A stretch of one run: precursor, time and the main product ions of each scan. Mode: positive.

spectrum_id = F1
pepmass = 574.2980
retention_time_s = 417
133.0927 = 999
545.2956 = 584
566.3420 = 584
209.1146 = 446
163.1588 = 423
556.3378 = 384
115.0782 = 377
370.9840 = 323
565.3223 = 323
350.2023 = 315
437.2406 = 307
476.0946 = 307
143.1107 = 300
322.1479 = 292
163.0754 = 284
545.8040 = 284
171.1252 = 277
564.5391 = 269
253.1729 = 261
471.0357 = 261
175.0512 = 254
515.3139 = 254
END

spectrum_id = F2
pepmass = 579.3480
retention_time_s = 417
494.2644 = 999
354.0102 = 791
149.0653 = 541
393.7003 = 486
491.2097 = 472
549.3030 = 472
95.0874 = 458
251.1447 = 458
435.0359 = 444
451.2995 = 416
564.6911 = 416
207.0713 = 403
363.2246 = 403
461.0472 = 403
356.1878 = 389
473.8817 = 389
503.1363 = 389
561.2342 = 375
188.9542 = 361
211.1423 = 361
252.1102 = 361
372.2710 = 361
END

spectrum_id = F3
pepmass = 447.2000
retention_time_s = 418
207.0662 = 999
355.0842 = 489
149.0220 = 391
265.1063 = 258
189.0566 = 190
297.0391 = 175
413.1281 = 153
199.1497 = 51
186.9817 = 44
121.0321 = 40
254.2166 = 40
82.0585 = 36
278.8982 = 33
112.1216 = 33
429.3249 = 32
208.2114 = 31
412.3165 = 31
415.9256 = 31
END

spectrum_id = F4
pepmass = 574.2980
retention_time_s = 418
163.1139 = 999
565.3174 = 999
565.8092 = 885
539.2834 = 792
389.1535 = 563
385.0285 = 540
209.1145 = 494
545.3057 = 494
275.0992 = 471
556.4487 = 471
531.2266 = 448
556.2694 = 425
303.6777 = 390
324.6761 = 390
358.1955 = 390
125.0601 = 379
536.2876 = 379
556.2446 = 379
91.0536 = 368
421.2212 = 368
233.1764 = 356
556.4209 = 345
END

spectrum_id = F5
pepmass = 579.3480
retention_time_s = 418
151.0861 = 999
215.1487 = 933
552.3160 = 916
275.0888 = 733
452.2014 = 699
133.0838 = 616
206.1307 = 616
451.2393 = 616
393.2084 = 550
401.8453 = 533
543.2814 = 533
558.3442 = 533
292.1208 = 500
344.1801 = 500
399.4051 = 500
405.3561 = 500
409.9828 = 500
446.3246 = 500
463.9292 = 500
533.2571 = 500
173.0805 = 483
501.2846 = 483
END

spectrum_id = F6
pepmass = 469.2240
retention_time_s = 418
225.1291 = 999
388.1238 = 754
411.1714 = 754
207.0661 = 684
253.1235 = 684
383.1982 = 649
428.9684 = 649
187.1596 = 614
381.1114 = 596
361.1724 = 579
453.3044 = 579
208.0691 = 561
135.1252 = 544
320.1261 = 544
383.1683 = 544
369.2020 = 526
77.0379 = 509
189.1638 = 509
408.1501 = 509
99.0431 = 491
423.1599 = 458
302.0596 = 456
END

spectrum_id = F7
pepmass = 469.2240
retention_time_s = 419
460.7240 = 999
201.1700 = 906
281.0392 = 768
342.8970 = 707
189.0706 = 645
222.1328 = 630
281.0895 = 615
395.3547 = 584
337.1571 = 553
233.0871 = 538
277.1444 = 507
381.1383 = 507
396.2890 = 507
452.2592 = 507
205.1745 = 476
370.2243 = 476
451.2648 = 461
129.0621 = 446
149.0281 = 430
277.0790 = 425
110.0619 = 415
229.9465 = 415
END

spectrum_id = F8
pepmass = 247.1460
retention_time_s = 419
124.0913 = 999
162.1509 = 163
159.1179 = 129
232.1200 = 121
105.0694 = 116
149.0330 = 110
74.0636 = 99
232.1036 = 82
148.0826 = 65
136.1140 = 57
148.0753 = 57
116.0526 = 55
147.0111 = 53
206.1516 = 49
121.1040 = 47
193.0963 = 47
117.0748 = 45
164.9072 = 45
98.9756 = 44
133.1059 = 44
195.1104 = 44
122.0983 = 42
END

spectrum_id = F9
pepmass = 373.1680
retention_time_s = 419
275.0508 = 999
329.2104 = 987
140.0376 = 788
185.0676 = 448
203.0714 = 432
148.0570 = 424
222.1125 = 401
279.0546 = 363
135.0802 = 351
274.0715 = 333
229.0539 = 303
133.0381 = 291
275.0678 = 272
355.1924 = 260
338.1758 = 254
133.1042 = 248
146.0975 = 248
177.0586 = 236
130.0579 = 218
287.1728 = 218
332.2415 = 218
114.0956 = 206
END

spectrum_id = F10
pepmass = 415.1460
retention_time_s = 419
375.2279 = 999
375.2086 = 626
189.0665 = 588
201.1674 = 541
373.1949 = 529
330.2157 = 346
415.1409 = 346
374.1488 = 323
149.1389 = 307
288.1654 = 307
213.0529 = 287
312.2920 = 268
374.1951 = 261
206.1261 = 248
303.1774 = 248
193.1284 = 242
247.1739 = 222
257.2043 = 209
295.2267 = 209
365.0909 = 190
127.0551 = 183
179.1487 = 176
END

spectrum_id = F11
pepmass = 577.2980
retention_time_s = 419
568.2994 = 999
277.2187 = 950
548.3002 = 950
490.9610 = 670
133.0805 = 572
517.2696 = 572
556.3124 = 524
384.8091 = 487
561.3055 = 487
549.1014 = 426
257.0597 = 414
199.1063 = 402
491.7353 = 402
556.7745 = 402
325.1166 = 390
391.0765 = 365
189.0625 = 353
453.1081 = 353
523.7952 = 353
120.0628 = 329
277.1469 = 329
330.1461 = 329
END

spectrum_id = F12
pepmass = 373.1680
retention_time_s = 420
275.0583 = 999
201.0624 = 290
100.1222 = 281
303.0467 = 281
257.0460 = 269
333.2516 = 260
203.0719 = 255
140.0325 = 248
153.0560 = 218
274.0796 = 218
329.1984 = 210
244.1038 = 185
256.0681 = 185
327.1414 = 185
329.2178 = 185
94.0759 = 180
119.0966 = 176
177.0576 = 176
333.1659 = 176
287.1606 = 172
292.0722 = 168
291.1133 = 155
END

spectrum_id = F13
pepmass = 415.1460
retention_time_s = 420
298.1881 = 999
375.2104 = 985
375.2224 = 628
223.1079 = 543
248.0983 = 504
351.1891 = 475
353.1717 = 466
309.2118 = 436
375.1461 = 417
143.0930 = 369
375.2450 = 369
213.1946 = 349
326.2117 = 349
334.2336 = 349
271.2083 = 320
286.2239 = 301
334.8561 = 272
299.0489 = 262
326.1324 = 262
206.1185 = 252
334.1944 = 252
161.0253 = 242
END

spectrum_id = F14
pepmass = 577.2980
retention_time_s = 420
383.1542 = 999
519.2804 = 597
531.2319 = 554
151.0388 = 510
491.7245 = 488
548.2974 = 478
535.0286 = 467
475.1205 = 456
172.9667 = 413
531.2664 = 369
351.2146 = 358
493.2979 = 358
334.2419 = 348
527.3009 = 348
484.6712 = 337
475.7333 = 326
513.1430 = 326
175.1389 = 315
184.1274 = 315
501.2681 = 315
561.1249 = 315
329.1786 = 304
END

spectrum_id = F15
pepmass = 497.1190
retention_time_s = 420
251.0981 = 999
265.1086 = 986
332.2056 = 440
322.9660 = 367
469.2620 = 340
462.2213 = 298
439.0965 = 294
298.9868 = 271
454.2851 = 271
252.1053 = 266
263.1314 = 234
456.1661 = 225
286.1404 = 211
193.0465 = 206
410.2122 = 206
281.1645 = 202
453.2791 = 197
112.0508 = 188
252.0951 = 174
443.1872 = 174
313.7673 = 161
301.8814 = 156
END

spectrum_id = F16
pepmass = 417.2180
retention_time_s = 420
371.2401 = 999
371.2540 = 299
334.8455 = 155
372.2359 = 128
282.8271 = 119
145.1112 = 114
137.0635 = 101
313.1965 = 101
233.1244 = 95
194.1258 = 92
333.2064 = 92
88.0827 = 70
376.2305 = 67
330.2460 = 66
229.0634 = 65
215.1306 = 63
240.8416 = 60
350.1232 = 60
136.1091 = 56
323.1514 = 56
327.0896 = 53
333.2203 = 53
END

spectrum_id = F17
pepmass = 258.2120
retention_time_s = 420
198.2257 = 999
70.0790 = 162
199.2225 = 132
118.9277 = 93
157.1015 = 89
212.1160 = 89
139.9841 = 65
185.0992 = 63
172.0913 = 55
69.0681 = 51
183.0704 = 49
188.0479 = 49
129.0667 = 47
132.9938 = 47
196.0740 = 47
210.0832 = 47
158.0315 = 45
108.0501 = 43
128.0650 = 43
71.0888 = 41
144.0693 = 41
145.0943 = 41
END

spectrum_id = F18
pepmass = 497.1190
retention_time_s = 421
251.0927 = 999
265.1133 = 283
252.1041 = 166
265.1002 = 144
267.1345 = 132
453.2920 = 121
266.1006 = 119
404.2014 = 116
439.0985 = 116
480.0754 = 113
149.0226 = 111
304.7557 = 108
415.1583 = 108
457.1738 = 108
452.3009 = 103
453.2157 = 103
250.1552 = 100
266.1172 = 100
393.3242 = 100
249.1782 = 97
305.0555 = 97
346.7921 = 92
END

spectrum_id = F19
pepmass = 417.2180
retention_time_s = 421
371.2377 = 999
371.2512 = 744
313.2107 = 256
232.0671 = 199
197.0923 = 132
377.1941 = 132
372.2390 = 129
400.2542 = 127
161.1420 = 119
168.1189 = 111
376.2384 = 104
399.1862 = 104
314.2050 = 101
131.0890 = 93
285.9467 = 93
82.0383 = 85
195.0811 = 85
316.1878 = 85
239.1850 = 73
157.0787 = 70
171.0126 = 70
241.1012 = 70
END

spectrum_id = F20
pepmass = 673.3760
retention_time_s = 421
512.7825 = 999
664.5178 = 923
656.2458 = 791
242.1450 = 773
458.0922 = 754
547.1180 = 754
318.1493 = 735
551.1038 = 735
609.2681 = 735
333.2241 = 565
311.1144 = 547
396.1419 = 547
301.0740 = 528
564.3195 = 528
592.2571 = 528
629.7684 = 528
239.1124 = 509
249.1476 = 509
188.0969 = 471
394.1705 = 471
432.6696 = 471
503.1659 = 471
END

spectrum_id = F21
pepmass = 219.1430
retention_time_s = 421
203.1442 = 999
121.1019 = 361
119.0859 = 277
133.1075 = 255
188.1215 = 239
133.1004 = 144
117.0702 = 130
105.0669 = 120
123.0820 = 105
91.0506 = 99
161.1375 = 91
93.0719 = 87
187.1160 = 87
145.1028 = 80
146.1000 = 80
174.1058 = 75
115.0558 = 74
128.0613 = 71
173.0975 = 66
147.1255 = 64
77.0402 = 63
105.0732 = 58
END

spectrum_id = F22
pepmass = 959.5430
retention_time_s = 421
959.5403 = 999
615.3933 = 38
424.3799 = 27
441.3718 = 27
169.0554 = 21
616.3887 = 19
586.5906 = 16
423.3637 = 16
193.0453 = 13
942.2246 = 13
813.5096 = 13
599.4161 = 12
948.0232 = 11
597.3746 = 11
459.3818 = 11
883.5563 = 10
943.5312 = 10
177.1637 = 10
355.1057 = 10
457.3510 = 10
902.5241 = 9
382.1782 = 9
END

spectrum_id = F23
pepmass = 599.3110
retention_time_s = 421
303.0208 = 999
357.8289 = 999
590.3179 = 979
163.1560 = 958
558.1443 = 938
433.1644 = 897
518.2402 = 876
504.2001 = 816
125.0952 = 775
157.0987 = 734
479.1613 = 734
546.9322 = 713
394.3257 = 693
517.9780 = 693
378.3615 = 673
444.1956 = 673
498.7558 = 673
159.1199 = 632
545.6590 = 632
547.2659 = 632
207.0636 = 591
522.0787 = 571
END

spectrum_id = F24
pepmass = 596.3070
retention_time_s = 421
567.8011 = 999
587.8205 = 929
274.1301 = 859
532.7622 = 609
149.1059 = 509
430.1357 = 490
393.2114 = 469
574.3357 = 459
144.0826 = 439
376.2105 = 439
565.8389 = 439
256.1182 = 410
338.1414 = 389
133.0949 = 380
482.1781 = 370
254.0813 = 330
316.1334 = 330
191.1071 = 320
365.1467 = 320
407.2041 = 310
416.7286 = 310
195.1125 = 300
END

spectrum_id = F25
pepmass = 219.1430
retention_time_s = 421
203.1498 = 999
133.0987 = 485
203.1386 = 463
119.0862 = 424
121.0988 = 342
204.1494 = 331
121.0645 = 266
77.0387 = 206
121.1071 = 197
170.1135 = 169
133.1053 = 168
107.0900 = 166
147.0872 = 162
134.1039 = 157
183.0866 = 153
91.0594 = 145
175.1482 = 145
79.0572 = 143
91.0504 = 143
93.0713 = 143
105.0707 = 133
188.1164 = 133
END

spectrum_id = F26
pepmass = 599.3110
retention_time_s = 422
357.1811 = 999
556.1800 = 808
199.1602 = 584
207.0723 = 516
500.1857 = 471
554.2594 = 471
365.3316 = 460
577.8454 = 449
583.2332 = 426
161.1303 = 404
430.2050 = 404
177.0596 = 382
413.0781 = 382
230.1891 = 370
335.0060 = 359
381.1849 = 359
553.3052 = 348
417.3626 = 337
472.2032 = 337
221.1293 = 314
421.2325 = 314
437.2360 = 314
END

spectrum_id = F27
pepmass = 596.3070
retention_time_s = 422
567.3041 = 999
567.8002 = 423
587.8191 = 417
95.0869 = 304
253.1410 = 293
521.2565 = 271
587.3132 = 266
485.9680 = 233
89.0563 = 212
151.0250 = 206
187.1530 = 206
305.1613 = 201
353.1609 = 201
145.0984 = 195
360.2205 = 195
479.2079 = 195
398.2256 = 184
585.1849 = 179
133.0660 = 168
372.1947 = 163
511.7637 = 163
458.1723 = 157
END

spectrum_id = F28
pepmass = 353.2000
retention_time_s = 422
113.1016 = 999
105.0341 = 892
100.1181 = 630
292.2677 = 622
150.0637 = 559
201.1283 = 559
279.1590 = 523
121.0656 = 512
195.0849 = 500
207.1007 = 500
81.0729 = 476
119.0902 = 464
236.1600 = 464
321.2153 = 440
292.2099 = 404
107.0501 = 392
336.2287 = 392
179.0820 = 381
193.1626 = 381
123.0399 = 357
253.1678 = 357
279.1962 = 345
END

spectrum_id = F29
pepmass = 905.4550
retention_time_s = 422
905.4520 = 999
619.1494 = 43
752.3876 = 23
887.6464 = 17
279.1320 = 16
669.8143 = 16
476.9416 = 14
756.0869 = 13
797.2847 = 13
882.4047 = 13
253.0695 = 12
900.6330 = 12
658.3027 = 12
724.6769 = 12
821.4045 = 12
707.3597 = 12
471.2777 = 11
628.3107 = 11
740.5815 = 11
441.2463 = 10
844.8978 = 10
866.7958 = 10
END

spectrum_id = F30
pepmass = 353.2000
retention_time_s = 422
173.1344 = 999
293.1729 = 949
100.1128 = 806
335.2158 = 500
160.0151 = 485
95.0892 = 464
175.1559 = 371
152.1106 = 364
293.2215 = 357
292.2849 = 321
251.1743 = 307
107.0517 = 300
256.2669 = 300
209.1074 = 292
110.0589 = 278
221.0500 = 278
221.1537 = 278
193.1047 = 271
265.1761 = 264
138.0684 = 257
129.0752 = 235
269.1003 = 235
END

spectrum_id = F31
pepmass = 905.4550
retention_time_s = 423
905.4562 = 999
330.2788 = 126
655.3912 = 94
877.1844 = 93
121.0737 = 78
359.1568 = 69
419.1917 = 69
888.4731 = 67
727.6516 = 66
702.7384 = 61
827.3280 = 52
861.4835 = 52
799.3434 = 51
797.8806 = 47
897.1605 = 47
514.0051 = 46
754.4738 = 42
296.1349 = 40
823.3253 = 40
843.3102 = 40
888.9218 = 40
265.1333 = 39
END

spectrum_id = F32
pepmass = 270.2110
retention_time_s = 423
116.0693 = 999
116.0819 = 284
135.1120 = 275
74.0629 = 195
83.0863 = 179
117.0739 = 174
69.0752 = 171
74.0581 = 166
151.0487 = 134
135.1217 = 129
105.0666 = 127
100.1103 = 124
95.0906 = 121
138.0231 = 119
169.1025 = 116
97.0634 = 113
252.1727 = 113
151.0402 = 107
219.1050 = 103
227.1647 = 103
252.2272 = 98
138.1003 = 95
END

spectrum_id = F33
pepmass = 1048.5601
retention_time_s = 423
1048.5471 = 999
787.3198 = 11
846.3893 = 9
1017.5143 = 7
1028.7494 = 7
871.8116 = 6
879.8989 = 6
312.1833 = 6
1009.4108 = 6
1030.5970 = 6
689.8541 = 6
972.5421 = 6
975.8676 = 6
223.0679 = 6
713.4966 = 6
907.2249 = 6
1011.3580 = 6
446.1838 = 5
939.4852 = 5
811.1238 = 5
933.3753 = 5
1009.9702 = 5
END

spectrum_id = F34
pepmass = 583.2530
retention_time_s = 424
423.2026 = 999
423.2215 = 606
423.1842 = 595
395.1700 = 536
409.1830 = 496
396.1721 = 339
424.2229 = 305
340.0561 = 299
548.1254 = 299
423.3602 = 265
490.7349 = 254
566.7761 = 254
497.7154 = 248
561.2920 = 248
503.5293 = 231
468.3319 = 220
327.2711 = 214
539.2846 = 209
137.0217 = 203
483.1481 = 197
219.2181 = 192
375.1903 = 192
END

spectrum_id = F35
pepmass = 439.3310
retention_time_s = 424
421.3457 = 999
189.1637 = 836
119.0857 = 717
159.1143 = 582
133.1003 = 580
201.1581 = 538
149.1302 = 527
147.1188 = 522
95.0843 = 504
422.3457 = 495
175.1463 = 458
107.0858 = 451
201.1692 = 442
219.1742 = 421
187.1548 = 415
199.1529 = 405
135.1171 = 386
123.1188 = 360
177.1661 = 358
161.1311 = 340
163.1553 = 333
175.1568 = 321
END

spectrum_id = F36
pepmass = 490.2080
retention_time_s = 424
213.1739 = 999
99.0434 = 843
359.2106 = 713
309.1670 = 700
275.2061 = 634
408.1423 = 610
367.1028 = 571
286.0615 = 506
389.2360 = 506
196.1085 = 480
368.0931 = 480
473.3369 = 467
316.0471 = 441
189.0513 = 428
199.1178 = 428
230.9778 = 428
446.2661 = 428
460.7512 = 428
225.1202 = 415
391.2080 = 415
128.0673 = 402
363.2146 = 402
END

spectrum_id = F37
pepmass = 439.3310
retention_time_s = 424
421.3528 = 999
201.1626 = 923
133.1020 = 702
159.1180 = 618
109.1018 = 552
203.1748 = 508
187.1447 = 478
161.1317 = 433
203.1846 = 425
175.1501 = 419
421.3377 = 394
121.1008 = 389
135.1234 = 367
119.0860 = 360
189.1601 = 359
105.0755 = 334
145.1032 = 333
161.1400 = 308
105.0692 = 292
177.1698 = 291
215.1868 = 272
215.1743 = 267
END

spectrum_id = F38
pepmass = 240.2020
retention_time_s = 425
95.0859 = 999
109.1024 = 785
109.1100 = 400
81.0698 = 333
83.0866 = 193
183.1721 = 187
95.0944 = 136
123.1189 = 129
212.1105 = 129
71.0892 = 128
96.0877 = 127
199.1582 = 127
85.1055 = 115
196.0919 = 112
58.0759 = 79
57.0706 = 77
57.0669 = 76
146.0604 = 75
82.9887 = 73
71.0840 = 69
56.0580 = 60
200.0699 = 60
END

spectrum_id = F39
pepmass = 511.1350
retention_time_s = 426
265.1077 = 999
481.0865 = 416
490.7343 = 285
490.2302 = 195
207.0619 = 191
482.0897 = 116
266.1141 = 95
261.0328 = 95
481.1050 = 83
407.0859 = 82
207.0732 = 63
229.0481 = 62
149.0219 = 55
491.2237 = 51
261.0232 = 40
END

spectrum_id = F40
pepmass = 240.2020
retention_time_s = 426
95.0889 = 999
71.0872 = 961
95.0833 = 906
183.1780 = 905
57.0725 = 594
85.1010 = 503
109.1045 = 502
238.2363 = 490
117.0724 = 358
95.0929 = 344
123.1169 = 302
208.8884 = 295
198.0975 = 277
109.0984 = 239
151.9799 = 214
110.1074 = 207
93.0798 = 189
69.0701 = 170
137.0978 = 170
123.0818 = 163
158.9926 = 157
178.0820 = 157
END

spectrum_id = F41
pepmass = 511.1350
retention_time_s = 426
265.1078 = 999
481.0877 = 580
490.7308 = 338
490.2352 = 170
207.0699 = 151
266.1134 = 126
482.0933 = 109
407.0766 = 99
261.0323 = 89
261.0218 = 78
207.0583 = 76
407.0919 = 69
483.0925 = 63
491.2394 = 57
491.2209 = 54
229.0535 = 51
335.0269 = 46
491.2545 = 42
269.2286 = 41
189.1639 = 35
149.0230 = 34
453.1182 = 33
END

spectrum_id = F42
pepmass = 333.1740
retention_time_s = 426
233.1516 = 999
233.1618 = 398
234.1561 = 127
123.0465 = 84
185.1021 = 62
192.8367 = 52
320.0992 = 50
327.7682 = 48
292.1463 = 43
143.0470 = 37
END

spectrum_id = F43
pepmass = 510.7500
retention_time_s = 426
481.0866 = 999
265.1074 = 778
490.2314 = 398
482.0933 = 254
490.7263 = 165
491.2351 = 156
490.7434 = 133
261.0327 = 125
266.1145 = 120
207.0625 = 119
229.0510 = 110
99.0457 = 100
149.0301 = 89
421.3407 = 77
335.2861 = 60
207.0734 = 59
335.0307 = 58
407.0777 = 56
177.1653 = 54
189.0561 = 51
347.0869 = 50
170.9981 = 50
END

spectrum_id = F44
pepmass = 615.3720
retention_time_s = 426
421.3468 = 999
439.3547 = 389
422.3481 = 297
189.1626 = 277
403.3291 = 270
597.3750 = 230
163.1533 = 228
615.3804 = 181
123.1173 = 143
283.2427 = 139
422.3701 = 133
577.3135 = 128
391.3401 = 125
215.1755 = 122
213.1771 = 118
215.1851 = 114
159.0362 = 106
107.0895 = 105
107.0838 = 102
163.1449 = 101
403.3516 = 100
598.3842 = 98
END

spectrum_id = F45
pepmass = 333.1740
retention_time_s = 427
233.1533 = 999
234.1604 = 83
244.1535 = 45
112.0909 = 43
241.1947 = 39
119.0816 = 32
107.0862 = 31
END

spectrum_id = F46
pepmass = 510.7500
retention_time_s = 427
265.1110 = 999
481.0898 = 589
490.2265 = 216
407.0840 = 169
482.0928 = 150
490.7328 = 136
266.1098 = 125
305.0949 = 87
261.0222 = 79
261.0333 = 73
229.0530 = 69
207.0837 = 65
453.1191 = 63
207.0625 = 62
99.0434 = 58
189.0553 = 58
207.0724 = 50
149.0257 = 48
510.7571 = 44
437.2376 = 36
229.1929 = 36
481.2397 = 35
END

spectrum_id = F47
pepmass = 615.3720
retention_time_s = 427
421.3453 = 999
579.3758 = 561
597.3814 = 437
229.1975 = 360
598.3951 = 340
538.3094 = 330
128.0764 = 248
422.3539 = 235
135.1196 = 231
121.1040 = 218
403.3380 = 216
439.3599 = 213
163.1528 = 199
253.1974 = 198
177.1201 = 193
159.0293 = 173
223.1470 = 163
297.2229 = 160
597.3330 = 158
187.1521 = 150
347.1873 = 148
490.2406 = 145
END

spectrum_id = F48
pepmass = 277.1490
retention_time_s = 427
137.0614 = 999
93.0713 = 373
81.0684 = 301
232.1138 = 274
95.0908 = 258
201.0620 = 240
107.0990 = 229
107.0833 = 217
202.0818 = 206
105.0769 = 190
107.0430 = 190
157.1046 = 172
149.1374 = 171
121.1030 = 164
135.1161 = 160
78.0472 = 152
175.1125 = 152
235.1093 = 152
201.0453 = 141
119.0837 = 137
207.1089 = 137
157.0981 = 136
END

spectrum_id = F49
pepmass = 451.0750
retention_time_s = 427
229.0484 = 999
207.0649 = 676
149.0249 = 445
205.0463 = 289
171.0027 = 216
263.0899 = 152
208.0842 = 140
150.0326 = 125
389.1812 = 96
394.0043 = 94
361.0813 = 68
189.0589 = 58
230.0523 = 57
191.1497 = 50
377.1718 = 50
85.0710 = 49
297.0321 = 45
213.8031 = 43
229.0784 = 43
327.2307 = 43
165.1315 = 40
364.3694 = 40
END

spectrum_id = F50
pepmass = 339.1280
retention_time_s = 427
293.2342 = 999
184.1415 = 821
235.1584 = 799
249.1524 = 799
201.1680 = 755
154.9945 = 733
210.1599 = 733
212.1061 = 666
170.0008 = 644
253.1104 = 622
174.1174 = 577
208.1137 = 577
71.0828 = 555
161.0294 = 555
174.1084 = 555
200.0082 = 555
240.0522 = 555
257.0859 = 555
258.1302 = 555
83.0474 = 533
109.0287 = 533
165.0885 = 533
END

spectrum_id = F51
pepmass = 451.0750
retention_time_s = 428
207.0667 = 999
229.0480 = 745
149.0239 = 470
171.0055 = 148
263.0876 = 103
361.1425 = 97
351.0621 = 87
407.2777 = 82
208.0776 = 80
401.8501 = 75
289.1775 = 72
263.1007 = 68
281.0861 = 67
433.2990 = 54
304.2137 = 52
294.1543 = 49
258.0749 = 46
208.0681 = 42
305.1868 = 42
127.0172 = 41
235.0932 = 41
321.1744 = 39
END

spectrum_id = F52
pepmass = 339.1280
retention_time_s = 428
175.1214 = 999
257.1271 = 903
253.1114 = 807
205.0886 = 768
278.1873 = 768
262.1002 = 749
252.1086 = 692
203.1215 = 672
113.0888 = 596
133.0058 = 596
201.0971 = 576
267.1084 = 576
105.0714 = 557
162.1014 = 538
176.1438 = 538
180.8770 = 538
191.9161 = 519
197.0896 = 519
299.2177 = 519
253.1383 = 500
301.1217 = 500
205.1262 = 480
END

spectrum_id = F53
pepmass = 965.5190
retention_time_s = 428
965.5089 = 999
921.5901 = 7
299.0701 = 7
572.2958 = 5
END

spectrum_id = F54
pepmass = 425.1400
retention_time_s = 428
255.1605 = 999
385.1492 = 912
385.1321 = 723
255.1485 = 605
397.1496 = 449
201.0894 = 437
372.2554 = 372
363.2494 = 364
135.0884 = 356
124.0193 = 310
385.1691 = 302
231.1054 = 287
343.0711 = 279
178.9442 = 271
187.1199 = 263
367.1109 = 263
408.1855 = 260
192.1864 = 256
284.1492 = 256
364.3276 = 256
338.3178 = 225
249.1797 = 217
END

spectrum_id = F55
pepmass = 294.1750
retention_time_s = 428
137.0593 = 999
107.0849 = 194
91.0569 = 179
250.1626 = 112
205.0996 = 110
155.0887 = 93
111.0526 = 87
259.1775 = 86
111.0436 = 79
173.1385 = 77
97.0642 = 72
147.1134 = 72
199.0382 = 72
161.0919 = 70
213.1620 = 70
147.0785 = 68
125.0718 = 68
151.0723 = 66
95.0853 = 65
117.0669 = 65
125.0643 = 61
131.0891 = 59
END

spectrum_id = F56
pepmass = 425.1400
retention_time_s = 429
255.1573 = 999
385.1439 = 792
408.2450 = 480
175.1232 = 424
283.0782 = 396
198.1326 = 382
255.1473 = 367
397.1524 = 348
112.1131 = 341
177.1706 = 299
201.0882 = 271
380.2015 = 264
175.1001 = 257
321.1240 = 257
143.0862 = 250
250.2232 = 243
325.9366 = 236
371.1324 = 236
207.1053 = 229
212.0755 = 229
414.2501 = 222
89.0594 = 216
END

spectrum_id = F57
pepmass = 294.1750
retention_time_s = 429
137.0595 = 999
109.0716 = 471
258.1959 = 435
168.0571 = 414
95.0846 = 394
161.1309 = 362
109.1036 = 340
151.0390 = 246
213.1501 = 246
278.1874 = 241
111.0842 = 230
119.0800 = 230
163.0874 = 230
174.1329 = 225
139.0292 = 215
221.1146 = 204
173.1051 = 194
184.1465 = 194
81.0730 = 189
133.1037 = 183
131.0916 = 173
181.0324 = 173
END

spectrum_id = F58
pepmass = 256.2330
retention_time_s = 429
88.0756 = 999
95.0885 = 266
145.1036 = 251
88.0823 = 222
170.0990 = 217
91.0568 = 209
172.1242 = 202
155.0948 = 197
158.0606 = 182
241.1831 = 182
165.0275 = 148
229.0933 = 148
187.1400 = 143
223.1344 = 143
115.0583 = 128
137.0617 = 123
199.1411 = 123
213.1090 = 123
70.0645 = 118
185.0599 = 118
209.0833 = 113
58.0656 = 108
END

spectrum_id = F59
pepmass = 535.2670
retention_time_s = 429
375.2083 = 999
276.1541 = 827
345.2099 = 645
295.1700 = 537
109.1055 = 526
99.9962 = 505
262.1321 = 483
517.3428 = 462
305.1567 = 440
382.9550 = 440
437.2646 = 440
99.0359 = 430
500.1303 = 419
435.2640 = 408
295.1439 = 376
107.0558 = 344
199.1184 = 344
412.9492 = 322
217.1361 = 312
508.8009 = 312
207.0664 = 290
206.0762 = 279
END

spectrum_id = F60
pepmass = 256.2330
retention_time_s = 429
148.9851 = 999
88.0790 = 952
227.0771 = 774
141.0747 = 736
105.0352 = 674
208.0999 = 674
115.0546 = 649
208.1117 = 587
128.0675 = 537
119.0883 = 500
243.1143 = 487
214.1736 = 462
96.0887 = 424
147.0459 = 362
215.1829 = 362
81.0691 = 350
85.1025 = 350
239.1222 = 350
71.0856 = 337
114.0923 = 337
116.0747 = 337
102.0882 = 325
END

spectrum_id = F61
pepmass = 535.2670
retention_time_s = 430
517.1801 = 999
217.1001 = 858
514.4293 = 753
379.1823 = 682
391.2230 = 623
223.1153 = 517
353.0719 = 494
512.7931 = 494
454.1089 = 470
365.1754 = 458
481.2738 = 458
501.6563 = 458
415.2518 = 447
374.0515 = 411
124.0827 = 388
249.1333 = 388
459.2409 = 388
156.1002 = 376
333.1863 = 364
370.9261 = 364
467.1790 = 353
294.1573 = 329
END

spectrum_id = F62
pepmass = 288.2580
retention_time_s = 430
106.0858 = 999
88.0763 = 897
70.0652 = 132
107.0900 = 106
85.1039 = 105
242.2613 = 84
270.2863 = 80
70.0704 = 70
105.0809 = 68
117.0747 = 65
164.9366 = 60
167.0392 = 60
227.8770 = 57
71.0785 = 48
123.0416 = 48
58.0730 = 45
96.0462 = 45
218.1271 = 45
270.2987 = 45
137.0560 = 42
201.0571 = 42
232.0823 = 42
END

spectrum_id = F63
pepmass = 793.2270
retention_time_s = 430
793.2321 = 999
651.1557 = 8
746.3065 = 8
414.7395 = 7
776.2009 = 7
568.1750 = 7
502.1930 = 7
494.2894 = 6
615.7333 = 6
577.2278 = 5
688.0710 = 5
734.7783 = 5
758.1348 = 5
END

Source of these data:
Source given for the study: cover crops
Preparation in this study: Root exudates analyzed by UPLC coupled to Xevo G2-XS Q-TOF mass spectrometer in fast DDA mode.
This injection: material: root exudate
Title: CoverCrop RootExudates LCMS/MS DDA
